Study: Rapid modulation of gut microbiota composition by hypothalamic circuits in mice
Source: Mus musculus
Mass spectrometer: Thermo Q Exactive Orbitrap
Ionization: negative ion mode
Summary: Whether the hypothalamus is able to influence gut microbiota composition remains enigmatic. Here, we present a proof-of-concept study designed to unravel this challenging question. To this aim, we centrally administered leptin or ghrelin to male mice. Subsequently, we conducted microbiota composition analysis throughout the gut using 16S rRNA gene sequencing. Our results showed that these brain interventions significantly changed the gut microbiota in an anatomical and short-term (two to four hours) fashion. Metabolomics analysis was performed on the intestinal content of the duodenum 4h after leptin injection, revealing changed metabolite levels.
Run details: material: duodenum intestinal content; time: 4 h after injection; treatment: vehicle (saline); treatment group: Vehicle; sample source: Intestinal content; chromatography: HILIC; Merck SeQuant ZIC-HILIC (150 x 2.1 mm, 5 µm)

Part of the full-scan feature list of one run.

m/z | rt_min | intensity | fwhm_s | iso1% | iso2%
166.0156 | 10.42 | 4.2e4 | 19 | - | -
160.0444 | 10.42 | 4.1e4 | 13 | - | -
138.0320 | 10.42 | 4.1e4 | 26 | - | -
156.0062 | 10.42 | 3.3e4 | 13 | - | -
273.9419 | 10.42 | 2.9e4 | 25 | - | -
91.0274 | 10.47 | 3.7e5 | 29 | - | -
124.0208 | 10.47 | 2.1e5 | 13 | - | -
196.0750 | 10.47 | 1.5e5 | 16 | - | -
145.0518 | 10.47 | 1.4e5 | 116 | - | -
91.0142 | 10.47 | 1.1e5 | 41 | - | -
364.1479 | 10.47 | 1.1e5 | 13 | - | -
154.0157 | 10.47 | 8.7e4 | 74 | - | -
129.9375 | 10.47 | 7.4e4 | 61 | - | -
100.9344 | 10.47 | 7.0e4 | 16 | - | -
614.3169 | 10.53 | 5.4e5 | 19 | 34 | -
205.0658 | 10.53 | 4.0e5 | 13 | - | -
146.0834 | 10.53 | 3.1e5 | 16 | - | -
373.1731 | 10.53 | 2.5e5 | 13 | - | -
80.9656 | 10.53 | 2.2e5 | 25 | - | -
277.0863 | 10.53 | 2.1e5 | 10 | - | -
73.0296 | 10.53 | 2.0e5 | 38 | - | -
90.9932 | 10.53 | 1.4e5 | 35 | - | -
158.0832 | 10.53 | 1.1e5 | 122 | - | -
302.1358 | 10.53 | 1.0e5 | 16 | - | -
190.0189 | 10.53 | 7.4e4 | 22 | - | -
118.0061 | 10.53 | 5.1e4 | 54 | - | -
92.0351 | 10.53 | 5.1e4 | 32 | - | -
158.9920 | 10.53 | 4.0e4 | 41 | - | -
190.0552 | 10.53 | 3.9e4 | 29 | - | -
272.9922 | 10.53 | 3.8e4 | 16 | - | -
600.2998 | 10.58 | 5.7e5 | 10 | - | -
605.2937 | 10.58 | 5.3e5 | 13 | - | -
258.1457 | 10.58 | 5.2e5 | 10 | - | -
151.0272 | 10.58 | 3.0e5 | 171 | - | -
315.1673 | 10.58 | 2.5e5 | 16 | - | -
91.0263 | 10.58 | 2.1e5 | 16 | - | -
460.2405 | 10.58 | 1.6e5 | 16 | - | -
430.2308 | 10.58 | 1.5e5 | 16 | - | -
187.0983 | 10.58 | 8.5e4 | 99 | - | -
161.0102 | 10.58 | 6.5e4 | 51 | - | -
386.2042 | 10.58 | 5.8e4 | 22 | - | -
102.0205 | 10.58 | 5.7e4 | 19 | - | -
84.9436 | 10.58 | 4.7e4 | 19 | - | -
192.9296 | 10.58 | 4.7e4 | 67 | - | -
230.1149 | 10.63 | 5.4e5 | 13 | - | -
144.0313 | 10.69 | 1.9e5 | 22 | - | -
172.0989 | 10.69 | 9.0e4 | 67 | - | -
176.0936 | 10.69 | 6.5e4 | 29 | - | -
120.9290 | 10.74 | 7.4e5 | 16 | - | -
116.0729 | 10.74 | 5.2e5 | 42 | - | -
286.8533 | 10.74 | 2.9e5 | 16 | - | -
145.9509 | 10.74 | 1.8e5 | 16 | - | -
202.8928 | 10.74 | 1.8e5 | 13 | - | -
92.0107 | 10.74 | 1.0e5 | 128 | - | -
196.9475 | 10.74 | 9.7e4 | 26 | - | -
88.0045 | 10.74 | 6.7e4 | 164 | - | -
162.0572 | 10.74 | 4.4e4 | 22 | - | -
466.8027 | 10.79 | 6.2e5 | 13 | - | -
170.9979 | 10.79 | 5.2e5 | 13 | - | -
90.9814 | 10.79 | 3.8e5 | 32 | - | -
172.9865 | 10.79 | 1.6e5 | 16 | - | -
280.9079 | 10.79 | 1.1e5 | 13 | - | -
185.0938 | 10.79 | 1.0e5 | 35 | - | -
142.9763 | 10.79 | 6.0e4 | 13 | - | -
136.0357 | 10.85 | 4.4e4 | 32 | - | -
346.1620 | 10.90 | 2.6e5 | 23 | - | -
375.2751 | 10.90 | 5.3e4 | 54 | - | -
124.0415 | 10.90 | 5.3e4 | 39 | - | -
90.9804 | 10.95 | 2.9e5 | 32 | - | -
279.2328 | 10.95 | 9.7e4 | 74 | - | -
163.0259 | 11.01 | 7.0e5 | 55 | - | -
191.9955 | 11.01 | 4.3e5 | 13 | - | -
91.0277 | 11.01 | 3.9e5 | 19 | - | -
271.0036 | 11.01 | 3.7e5 | 13 | - | -
207.0515 | 11.01 | 2.8e5 | 132 | - | -
137.1056 | 11.01 | 2.1e5 | 42 | - | -
303.2328 | 11.01 | 1.3e5 | 80 | - | -
122.0868 | 11.01 | 9.8e4 | 51 | - | -
210.0705 | 11.01 | 9.5e4 | 51 | - | -
104.0363 | 11.01 | 9.2e4 | 61 | - | -
231.0990 | 11.01 | 5.9e4 | 16 | - | -
243.1712 | 11.01 | 5.3e4 | 67 | - | -
178.0519 | 11.01 | 4.0e4 | 70 | - | -
421.1757 | 11.06 | 3.8e5 | 13 | - | -
387.1142 | 11.06 | 2.1e5 | 22 | - | -
98.9498 | 11.06 | 1.9e5 | 16 | - | -
94.0121 | 11.06 | 6.4e4 | 125 | - | -
140.9873 | 11.11 | 6.3e5 | 16 | - | -
245.0336 | 11.11 | 5.9e5 | 13 | - | -
88.0400 | 11.11 | 5.4e5 | 16 | - | -
292.0968 | 11.11 | 4.4e5 | 16 | - | -
232.9314 | 11.11 | 3.6e5 | 16 | 27 | -
244.1302 | 11.11 | 3.1e5 | 10 | - | -
238.9786 | 11.11 | 2.8e5 | 13 | - | -
359.1938 | 11.11 | 2.3e5 | 16 | - | -
172.9587 | 11.11 | 2.0e5 | 10 | - | -
229.9374 | 11.11 | 1.9e5 | 13 | - | -
203.9373 | 11.11 | 1.9e5 | 10 | - | -
83.0256 | 11.11 | 1.3e5 | 38 | - | -
402.1992 | 11.11 | 1.2e5 | 13 | - | -
446.2249 | 11.11 | 1.1e5 | 19 | - | -
430.2307 | 11.11 | 1.0e5 | 19 | - | -
163.0623 | 11.11 | 1.0e5 | 29 | - | -
169.0516 | 11.11 | 8.9e4 | 35 | - | -
154.9997 | 11.11 | 8.8e4 | 22 | - | -
249.9422 | 11.11 | 7.2e4 | 22 | - | -
150.0406 | 11.11 | 6.8e4 | 29 | - | -
390.8704 | 11.11 | 6.6e4 | 29 | - | -
186.9346 | 11.11 | 6.6e4 | 19 | - | -
126.0210 | 11.11 | 5.4e4 | 26 | - | -
500.2463 | 11.17 | 7.6e5 | 10 | 18 | -
191.0502 | 11.17 | 7.5e5 | 13 | - | -
433.1938 | 11.17 | 7.2e5 | 13 | - | -
128.9342 | 11.17 | 6.9e5 | 16 | - | -
514.2832 | 11.17 | 6.6e5 | 13 | - | -
175.0256 | 11.17 | 5.6e5 | 16 | - | -
135.0197 | 11.17 | 5.5e5 | 16 | - | -
179.0570 | 11.17 | 4.8e5 | 16 | - | -
72.0092 | 11.17 | 4.6e5 | 10 | - | -
320.0920 | 11.17 | 4.4e5 | 13 | - | -
187.9426 | 11.17 | 4.1e5 | 16 | - | -
122.0594 | 11.17 | 4.1e5 | 10 | - | -
71.0139 | 11.17 | 2.5e5 | 35 | - | -
386.2046 | 11.17 | 2.3e5 | 13 | - | -
77.0288 | 11.17 | 2.1e5 | 10 | - | -
372.1888 | 11.17 | 2.0e5 | 13 | - | -
177.0414 | 11.17 | 1.6e5 | 16 | - | -
173.0099 | 11.17 | 1.5e5 | 16 | - | -
151.0622 | 11.17 | 1.4e5 | 86 | - | -
130.9312 | 11.17 | 1.4e5 | 38 | - | -
72.9933 | 11.17 | 1.3e5 | 19 | - | -
558.2903 | 11.17 | 1.3e5 | 19 | - | -
373.1727 | 11.17 | 1.2e5 | 16 | - | -
416.2148 | 11.17 | 1.2e5 | 16 | - | -
164.0574 | 11.17 | 1.2e5 | 10 | - | -
215.1403 | 11.17 | 1.2e5 | 13 | - | -
686.1443 | 11.17 | 1.2e5 | 19 | - | -
152.9970 | 11.17 | 8.9e4 | 26 | - | -
99.0096 | 11.17 | 7.9e4 | 29 | - | -
239.0774 | 11.17 | 6.0e4 | 22 | - | -
444.2101 | 11.17 | 5.5e4 | 16 | - | -
81.9786 | 11.17 | 4.5e4 | 19 | - | -
237.0884 | 11.22 | 3.6e5 | 10 | - | -
91.0128 | 11.22 | 1.1e5 | 29 | - | -
144.0677 | 11.22 | 9.8e4 | 29 | - | -
91.9906 | 11.22 | 8.4e4 | 29 | - | -
115.0414 | 11.22 | 6.8e4 | 32 | - | -
166.0398 | 11.27 | 4.7e5 | 10 | - | -
91.0275 | 11.27 | 3.2e5 | 22 | - | -
154.0587 | 11.27 | 2.9e5 | 64 | - | -
149.0481 | 11.27 | 9.4e4 | 38 | - | -
90.9856 | 11.27 | 7.1e4 | 61 | - | -
327.2329 | 11.27 | 6.6e4 | 70 | - | -
346.1621 | 11.33 | 5.5e5 | 13 | - | -
173.0939 | 11.33 | 3.2e5 | 22 | - | -
197.0674 | 11.33 | 1.6e5 | 74 | - | -
493.3140 | 11.33 | 1.0e5 | 13 | - | -
317.0104 | 11.33 | 5.5e4 | 16 | - | -
132.0314 | 11.33 | 3.3e4 | 26 | - | -
118.0061 | 11.33 | 2.7e4 | 26 | - | -
78.9593 | 11.38 | 5.6e5 | 13 | - | -
361.1730 | 11.38 | 5.2e5 | 16 | - | -
156.9918 | 11.38 | 2.9e5 | 13 | - | -
315.1675 | 11.38 | 1.6e5 | 10 | - | -
460.2052 | 11.38 | 1.6e5 | 19 | - | -
434.1700 | 11.38 | 1.3e5 | 22 | - | -
135.9721 | 11.38 | 8.0e4 | 26 | - | -
94.9725 | 11.38 | 5.2e4 | 29 | - | -
452.3017 | 11.38 | 5.1e4 | 67 | - | -
231.1352 | 11.38 | 4.0e4 | 26 | - | -
140.0365 | 11.38 | 3.6e4 | 16 | - | -
187.1096 | 11.43 | 7.2e5 | 16 | - | -
176.0008 | 11.43 | 5.8e5 | 10 | - | -
201.0081 | 11.43 | 4.7e5 | 13 | - | -
75.0090 | 11.43 | 3.5e5 | 135 | - | -
388.1839 | 11.43 | 3.3e5 | 10 | - | -
86.0000 | 11.43 | 3.2e5 | 35 | - | -
288.1200 | 11.43 | 2.6e5 | 10 | - | -
389.1679 | 11.43 | 2.6e5 | 16 | - | -
201.1252 | 11.43 | 2.5e5 | 61 | - | -
182.9975 | 11.43 | 2.1e5 | 38 | - | -
182.9826 | 11.43 | 1.5e5 | 10 | - | -
229.1559 | 11.43 | 1.5e5 | 51 | - | -
116.0366 | 11.43 | 1.5e5 | 35 | - | -
144.9929 | 11.43 | 7.5e4 | 29 | - | -
122.0260 | 11.43 | 7.3e4 | 61 | - | -
120.0137 | 11.43 | 7.0e4 | 32 | - | -
125.0005 | 11.43 | 5.3e4 | 26 | - | -
87.0094 | 11.49 | 4.5e5 | 29 | - | -
90.9814 | 11.49 | 3.8e5 | 42 | - | -
193.0361 | 11.49 | 1.4e5 | 77 | - | -
174.0998 | 11.49 | 1.3e5 | 51 | - | -
142.0521 | 11.49 | 1.1e5 | 32 | - | -
137.0368 | 11.49 | 7.5e4 | 45 | - | -
453.2858 | 11.49 | 6.9e4 | 83 | - | -
178.9736 | 11.54 | 3.3e5 | 23 | - | -
246.9600 | 11.54 | 1.5e5 | 19 | - | -
102.9578 | 11.59 | 7.0e5 | 22 | - | -
418.0275 | 11.59 | 4.7e5 | 10 | - | -
157.0128 | 11.59 | 3.5e5 | 26 | - | -
